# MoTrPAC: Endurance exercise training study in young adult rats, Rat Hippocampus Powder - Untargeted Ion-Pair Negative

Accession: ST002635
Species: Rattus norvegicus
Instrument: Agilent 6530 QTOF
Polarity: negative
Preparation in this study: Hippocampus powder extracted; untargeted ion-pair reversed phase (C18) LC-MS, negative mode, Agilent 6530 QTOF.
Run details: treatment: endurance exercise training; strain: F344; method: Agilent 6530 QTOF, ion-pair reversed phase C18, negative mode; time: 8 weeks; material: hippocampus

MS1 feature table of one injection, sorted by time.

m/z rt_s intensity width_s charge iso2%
303.033 464 2.8e3 6 - -
527.012 464 1.7e3 14 - -
602.999 464 1.7e3 16 - -
780.065 464 1.5e3 6 - -
1002.095 464 1.4e3 6 - -
511.225 464 1.3e3 10 - -
1040.040 464 1.2e3 34 - -
890.042 464 9.8e2 5 - -
494.198 464 9.7e2 6 - -
1128.073 464 9.7e2 5 - -
1022.076 464 9.6e2 9 - -
570.077 465 3.8e3 6 1 -
585.043 465 3.5e3 7 - -
920.138 465 3.3e3 7 - -
964.130 465 2.5e3 6 - -
607.025 465 2.3e3 8 - -
363.007 465 2.2e3 10 - -
438.993 465 2.0e3 12 - -
592.059 465 1.8e3 4 - -
489.040 465 1.6e3 24 - -
852.086 465 1.6e3 4 - -
358.947 465 1.6e3 10 - -
423.024 465 1.4e3 14 - -
830.105 465 1.4e3 7 - -
306.076 465 1.3e3 9 - -
480.986 465 1.1e3 8 - -
629.005 465 9.6e2 7 - -
445.010 466 2.4e3 12 - -
867.059 466 2.1e3 7 - -
563.059 466 1.7e3 6 - -
467.053 466 1.5e3 8 - -
496.193 466 1.1e3 9 - -
521.054 466 1.1e3 5 - -
548.969 466 1.1e3 9 - -
1150.064 466 9.9e2 5 - -
541.033 467 4.5e3 7 1 -
520.995 467 2.8e3 8 - -
823.042 467 1.9e3 6 - -
563.013 467 1.7e3 7 - -
889.041 467 1.5e3 7 - -
845.066 467 1.5e3 6 - -
639.003 467 1.3e3 8 - -
660.983 467 1.1e3 5 - -
611.144 467 1.1e3 6 - -
609.018 467 1.0e3 9 - -
830.987 467 1.0e3 7 - -
584.992 467 9.3e2 5 - -
451.002 468 4.0e3 7 - -
711.030 468 2.2e3 7 1 -
733.014 468 1.9e3 6 - -
801.064 468 1.6e3 6 - -
472.983 468 1.3e3 5 - -
642.981 468 1.2e3 8 - -
168.992 469 1.9e3 7 - -
903.009 469 1.3e3 5 - -
356.992 469 1.0e3 5 - -
983.995 470 2.4e3 17 - -
621.002 470 1.7e3 8 - -
96.970 470 1.5e3 10 - -
627.019 470 1.3e3 9 - -
360.971 470 1.3e3 6 - -
78.959 470 1.1e3 15 - -
1057.046 470 1.1e3 4 - -
268.916 471 4.2e3 11 - -
775.038 471 3.1e3 6 - -
702.134 471 2.2e3 7 - -
338.989 471 2.1e3 7 - -
1121.052 471 1.9e3 6 - -
1099.071 471 1.8e3 6 - -
865.071 471 1.7e3 5 - -
945.039 471 1.2e3 6 - -
989.000 471 1.2e3 7 - -
1137.022 471 1.0e3 7 - -
511.037 472 2.4e3 8 - -
797.019 472 2.1e3 5 - -
536.991 472 1.6e3 8 - -
612.987 472 1.5e3 5 - -
946.014 472 1.4e3 7 - -
1143.036 472 1.3e3 6 - -
907.096 472 1.1e3 4 - -
1046.990 472 9.9e2 5 - -
422.955 473 4.4e3 7 - -
605.040 473 4.3e3 8 1 -
449.058 473 3.3e3 7 - -
1031.029 473 2.9e3 6 - -
685.011 473 2.9e3 8 - -
599.986 473 2.3e3 7 - -
524.981 473 1.1e3 8 - -
961.972 473 1.0e3 6 - -
791.966 473 9.9e2 8 - -
1163.078 474 4.5e3 6 1 28
1185.061 474 4.3e3 6 1 16
691.029 474 3.6e3 6 1 -
1009.048 474 2.9e3 5 - -
706.990 474 2.5e3 7 - -
789.004 474 2.1e3 6 1 -
427.014 474 2.0e3 7 - -
1053.008 474 1.8e3 6 - -
1113.039 474 1.7e3 8 1 -
509.015 474 1.7e3 6 - -
745.033 474 1.5e3 5 - -
1091.050 474 1.4e3 4 - -
855.008 474 1.3e3 4 - -
855.258 474 1.1e3 5 - -
700.153 474 1.0e3 7 - -
560.198 474 9.7e2 8 - -
492.983 475 1.9e3 7 - -
405.032 475 1.7e3 7 - -
423.969 475 1.7e3 7 - -
553.046 475 1.6e3 7 - -
748.006 475 1.5e3 5 - -
1135.020 475 1.3e3 7 - -
505.976 475 1.1e3 4 - -
1037.045 475 1.1e3 8 - -
438.975 475 1.1e3 5 - -
527.961 475 1.0e3 6 - -
939.984 475 1.0e3 9 - -
713.011 475 9.6e2 6 - -
1100.046 476 2.7e3 8 1 -
503.001 476 2.1e3 7 - -
767.019 476 1.6e3 6 - -
1094.018 476 1.6e3 7 - -
923.984 477 1.0e3 11 - -
1054.010 478 2.7e3 6 - -
1032.033 478 2.2e3 7 - -
709.022 478 1.6e3 5 - -
1056.041 479 4.3e3 4 - -
1078.024 479 3.3e3 3 - -
1049.070 479 3.2e3 7 1 -
1071.050 479 2.9e3 4 1 -
1093.033 479 2.4e3 8 - -
1041.032 479 2.0e3 6 - -
1035.061 479 1.7e3 7 - -
673.035 479 1.2e3 7 - -
1108.995 479 1.1e3 7 - -
1162.995 479 1.1e3 7 - -
902.007 479 9.9e2 7 - -
622.037 480 3.2e3 7 - -
1087.023 480 2.1e3 6 - -
1195.993 480 1.4e3 6 - -
797.075 480 1.2e3 6 - -
838.978 480 1.2e3 6 - -
1039.965 480 9.6e2 8 - -
717.018 481 4.4e3 7 1 -
1043.058 481 4.0e3 6 1 -
607.029 481 3.3e3 7 - -
1084.069 481 3.3e3 6 2 -
517.002 481 2.9e3 7 - -
1065.042 481 2.8e3 7 - -
431.988 481 2.3e3 7 - -
1124.012 481 1.8e3 6 - -
1154.029 481 1.5e3 7 - -
1088.584 481 1.4e3 5 - -
895.044 481 1.3e3 5 - -
444.983 481 1.2e3 7 - -
824.979 481 1.1e3 6 - -
765.966 481 1.1e3 5 - -
1178.014 481 1.1e3 8 - -
1193.026 481 1.0e3 6 - -
1069.062 481 9.8e2 5 1 -
738.998 481 9.4e2 9 - -
1080.586 482 3.8e3 5 1 -
1091.579 482 3.2e3 4 2 -
532.012 482 2.3e3 7 - -
917.567 482 2.3e3 4 - -
906.570 482 2.3e3 5 - -
446.935 482 2.2e3 6 - -
461.943 482 2.2e3 6 - -
1073.584 482 2.1e3 6 - -
810.983 482 2.1e3 8 - -
1148.016 482 2.0e3 6 - -
782.062 482 1.9e3 6 - -
1099.078 482 1.9e3 4 - -
899.069 482 1.8e3 5 2 -
1095.561 482 1.8e3 6 - -
1102.564 482 1.8e3 6 1 -
1076.566 482 1.7e3 5 2 -
1125.035 482 1.6e3 6 - -
1065.576 482 1.5e3 4 2 -
1106.051 482 1.1e3 5 - -
846.952 482 9.3e2 4 - -
910.059 483 3.6e3 5 2 -
754.010 483 3.4e3 6 - -
384.006 483 2.9e3 7 - -
763.007 483 2.7e3 6 - -
825.994 483 2.2e3 6 - -
902.554 483 1.9e3 6 2 -
921.050 483 1.5e3 6 2 -
914.044 483 1.3e3 5 - -
907.074 483 1.2e3 4 - -
902.200 483 1.2e3 6 - -
845.003 483 1.2e3 6 - -
592.028 483 1.2e3 6 - -
623.039 483 1.1e3 6 - -
853.990 483 1.1e3 6 - -
548.953 483 9.8e2 8 - -
1129.004 483 9.6e2 13 - -
348.062 484 3.1e3 5 - -
1140.028 484 1.4e3 7 1 -
1113.070 484 1.3e3 8 - -
